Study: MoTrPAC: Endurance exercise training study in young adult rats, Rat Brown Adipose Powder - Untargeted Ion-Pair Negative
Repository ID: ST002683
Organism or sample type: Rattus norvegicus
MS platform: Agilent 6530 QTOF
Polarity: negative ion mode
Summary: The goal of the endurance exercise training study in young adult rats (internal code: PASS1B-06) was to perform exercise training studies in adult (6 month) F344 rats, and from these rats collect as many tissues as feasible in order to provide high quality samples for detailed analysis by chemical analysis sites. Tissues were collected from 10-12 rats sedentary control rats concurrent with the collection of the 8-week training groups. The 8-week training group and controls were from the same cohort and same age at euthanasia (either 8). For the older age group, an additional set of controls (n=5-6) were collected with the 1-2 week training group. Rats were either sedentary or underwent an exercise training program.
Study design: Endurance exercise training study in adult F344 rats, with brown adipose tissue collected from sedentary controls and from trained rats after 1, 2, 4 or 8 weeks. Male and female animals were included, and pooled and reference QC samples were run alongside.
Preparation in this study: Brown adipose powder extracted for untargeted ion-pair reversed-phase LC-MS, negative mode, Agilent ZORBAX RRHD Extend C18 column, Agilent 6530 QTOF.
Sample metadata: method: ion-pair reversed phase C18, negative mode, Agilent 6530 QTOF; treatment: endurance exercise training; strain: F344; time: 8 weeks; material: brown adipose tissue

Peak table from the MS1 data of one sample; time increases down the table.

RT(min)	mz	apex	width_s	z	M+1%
14.21	1146.998	3.2e3	31	-	-
14.21	1101.004	2.9e3	9	-	-
14.21	1039.185	2.8e3	24	-	-
14.21	1063.007	2.7e3	5	-	-
14.21	987.996	2.5e3	37	1	86
14.21	994.994	2.4e3	26	-	-
14.21	494.270	2.4e3	9	-	-
14.21	1004.985	2.3e3	5	-	-
14.21	225.917	2.1e3	33	-	-
14.21	811.970	2.1e3	12	-	-
14.21	913.994	1.9e3	36	-	-
14.21	950.987	1.9e3	35	-	-
14.21	940.992	1.9e3	10	-	-
14.23	231.934	6.5e3	25	-	-
14.23	1175.000	3.3e3	24	-	-
14.23	1181.004	3.3e3	37	-	-
14.23	1086.005	3.2e3	27	1	99
14.23	1072.995	3.1e3	28	-	-
14.23	1046.993	2.9e3	19	-	-
14.23	1076.994	2.9e3	30	-	-
14.23	1034.993	2.8e3	24	-	-
14.23	1079.002	2.8e3	6	-	-
14.23	1014.992	2.7e3	28	-	-
14.23	1012.985	2.6e3	21	-	-
14.23	954.989	2.5e3	21	-	-
14.23	998.986	2.3e3	13	-	-
14.23	990.987	2.2e3	18	-	-
14.23	948.981	2.2e3	5	-	-
14.23	942.007	2.0e3	10	-	-
14.25	1122.968	5.2e3	18	-	-
14.25	1155.001	3.5e3	28	-	-
14.25	1135.000	3.4e3	24	-	-
14.25	1168.996	3.4e3	26	-	-
14.25	1133.002	3.3e3	32	-	-
14.25	1152.999	3.3e3	33	-	-
14.25	1107.001	3.3e3	37	-	-
14.25	1070.996	3.1e3	34	-	-
14.25	1128.992	3.1e3	7	-	-
14.25	1112.995	3.0e3	23	-	-
14.25	1094.997	3.0e3	30	1	97
14.25	1084.996	3.0e3	27	-	-
14.25	1050.992	2.9e3	28	-	-
14.25	1088.981	2.8e3	8	-	-
14.25	1010.990	2.7e3	20	-	-
14.25	1062.989	2.7e3	23	-	-
14.25	415.334	2.6e3	8	-	-
14.25	946.990	2.2e3	30	-	-
14.25	958.984	2.0e3	10	-	-
14.25	920.989	1.9e3	23	-	-
14.26	952.996	5.9e3	24	-	-
14.26	1144.998	4.0e3	23	1	76
14.26	1052.996	3.6e3	29	1	96
14.26	1108.993	3.4e3	23	-	-
14.26	1173.000	3.3e3	30	-	-
14.26	1100.997	3.2e3	20	-	-
14.26	1137.000	3.2e3	28	1	93
14.26	1114.013	3.1e3	34	-	-
14.26	1160.011	3.1e3	29	-	-
14.26	972.990	3.0e3	26	1	83
14.26	986.003	2.9e3	27	-	-
14.26	1190.018	2.9e3	23	-	-
14.26	1068.996	2.9e3	29	-	-
14.26	971.999	2.8e3	23	-	-
14.26	1106.004	2.8e3	8	-	-
14.26	1008.995	2.5e3	28	-	-
14.26	573.285	2.3e3	9	-	-
14.26	944.993	2.1e3	21	-	-
14.26	956.989	2.1e3	31	-	-
14.26	978.985	2.0e3	11	-	-
14.26	925.995	2.0e3	29	1	88
14.28	1037.984	5.7e3	27	1	70
14.28	1124.003	3.6e3	36	-	-
14.28	1116.995	3.6e3	22	-	-
14.28	1197.003	3.4e3	32	-	-
14.28	1156.996	3.4e3	14	-	-
14.28	1111.000	3.4e3	21	-	-
14.28	1162.998	3.3e3	24	-	-
14.28	1161.000	3.3e3	35	-	-
14.28	1195.002	3.2e3	23	-	-
14.28	1090.011	3.1e3	16	-	-
14.28	1010.000	2.9e3	33	-	-
14.28	1036.993	2.7e3	28	-	-
14.28	984.984	2.7e3	44	-	-
14.28	1124.151	2.3e3	19	-	-
14.28	948.001	2.3e3	21	-	-
14.28	395.132	2.0e3	23	-	-
14.28	930.001	1.9e3	27	-	-
14.28	928.987	1.9e3	24	-	-
14.28	924.987	1.8e3	36	-	-
14.30	316.907	7.3e3	22	-	-
14.30	434.267	6.4e3	6	1	35
14.30	1114.992	3.6e3	20	-	-
14.30	1143.001	3.6e3	37	-	-
14.30	1167.007	3.4e3	37	1	98
14.30	1130.011	3.4e3	36	-	-
14.30	1104.006	3.0e3	20	-	-
14.30	1082.994	2.9e3	31	-	-
14.30	115.916	2.9e3	33	-	-
14.30	1036.004	2.9e3	34	-	-
14.30	1058.997	2.8e3	31	-	-
14.30	295.213	2.7e3	4	-	-
14.30	965.997	2.6e3	35	-	-
14.30	1032.991	2.5e3	13	-	-
14.30	1018.995	2.5e3	26	-	-
14.30	371.273	2.2e3	4	-	-
14.30	943.992	1.9e3	4	-	-
14.31	1182.013	3.5e3	31	-	-
14.31	1151.001	3.5e3	30	1	88
14.31	1126.007	3.5e3	27	-	-
14.31	1040.001	3.4e3	32	-	-
14.31	1052.002	3.1e3	43	-	-
14.31	1048.997	3.0e3	32	-	-
14.31	1128.008	2.9e3	39	-	-
14.31	1005.999	2.7e3	42	1	96
14.31	949.991	2.6e3	31	-	-
14.31	910.969	2.6e3	24	-	-
14.31	512.286	1.8e3	20	-	-
14.33	572.288	5.4e3	36	-	-
14.33	868.022	5.1e3	13	-	-
14.33	1098.006	3.9e3	24	-	-
14.33	1132.008	3.6e3	34	-	-
14.33	1140.009	3.4e3	37	-	-
14.33	1176.014	3.4e3	37	-	-
14.33	1184.011	3.3e3	44	-	-
14.33	1078.010	3.2e3	29	-	-
14.33	954.002	3.1e3	35	-	-
14.33	1092.005	3.1e3	32	-	-
14.33	1170.013	3.1e3	28	-	-
14.33	1070.003	3.1e3	32	-	-
14.33	329.193	3.1e3	5	-	-
14.33	1094.008	3.0e3	40	-	-
14.33	1016.004	3.0e3	26	-	-
14.33	1180.009	3.0e3	42	-	-
14.33	1188.016	2.8e3	20	-	-
14.33	990.002	2.8e3	35	-	-
14.33	1000.988	2.8e3	26	-	-
14.33	402.282	2.5e3	42	-	-
14.33	1028.993	2.5e3	27	-	-
14.33	927.991	2.3e3	31	-	-
14.33	939.997	2.3e3	18	1	77
14.33	992.990	2.1e3	26	-	-
14.33	901.991	1.9e3	37	1	80
14.33	921.998	1.8e3	25	-	-
14.35	983.962	5.2e3	14	-	-
14.35	266.201	5.1e3	5	-	-
14.35	1104.995	3.5e3	28	1	83
14.35	1084.002	3.5e3	33	-	-
14.35	1176.999	3.3e3	26	-	-
14.35	1042.003	3.3e3	25	-	-
14.35	977.982	3.2e3	16	-	-
14.35	1196.011	3.1e3	31	-	-
14.35	1148.995	3.1e3	6	-	-
14.35	1112.009	3.0e3	39	-	-
14.35	1056.003	2.9e3	35	-	-
14.35	1019.999	2.8e3	37	-	-
14.35	955.995	2.6e3	43	-	-
14.35	994.001	2.6e3	32	-	-
14.35	951.996	2.3e3	21	-	-
14.35	1023.004	2.1e3	18	-	-
14.35	988.982	2.1e3	11	-	-
14.35	937.993	2.1e3	31	-	-
14.35	399.307	2.1e3	43	-	-
14.36	744.924	4.5e3	5	-	-
14.36	1110.008	3.4e3	28	-	-
14.36	1162.008	3.3e3	15	-	-
14.36	1150.015	3.3e3	41	-	-
14.36	1166.013	3.2e3	20	-	-
14.36	1186.012	3.2e3	29	-	-
14.36	998.001	3.1e3	28	-	-
14.36	1144.009	3.1e3	34	-	-
14.36	1029.999	3.1e3	30	-	-
14.36	981.987	3.1e3	32	-	-
14.36	1134.007	3.0e3	20	-	-
14.36	1198.012	3.0e3	34	-	-
14.36	1003.997	2.9e3	35	-	-
14.36	1034.000	2.9e3	36	-	-
14.36	1023.999	2.9e3	38	-	-
14.36	961.999	2.7e3	35	-	-
14.36	931.993	2.6e3	40	-	-
14.36	959.997	2.5e3	30	-	-
14.36	945.992	2.3e3	29	-	-
14.36	973.993	2.2e3	25	-	-
14.36	972.231	1.9e3	9	-	-
14.38	1072.004	3.8e3	14	-	-
14.38	1122.007	3.2e3	37	-	-
14.38	1156.012	3.2e3	25	1	78
14.38	1192.008	3.1e3	33	-	-
14.38	1050.005	3.1e3	31	-	-
14.38	1120.007	3.0e3	37	-	-
14.38	995.993	3.0e3	37	-	-
14.38	1082.004	2.9e3	25	-	-
14.38	1011.999	2.9e3	35	-	-
14.38	1032.002	2.8e3	31	-	-
14.38	560.257	2.7e3	7	-	-
14.38	963.997	2.3e3	26	-	-
14.38	141.012	2.3e3	49	-	-
14.38	498.275	2.2e3	25	-	-
14.38	557.295	2.2e3	19	-	-
14.38	538.278	2.1e3	7	-	-
14.38	966.989	2.1e3	37	-	-
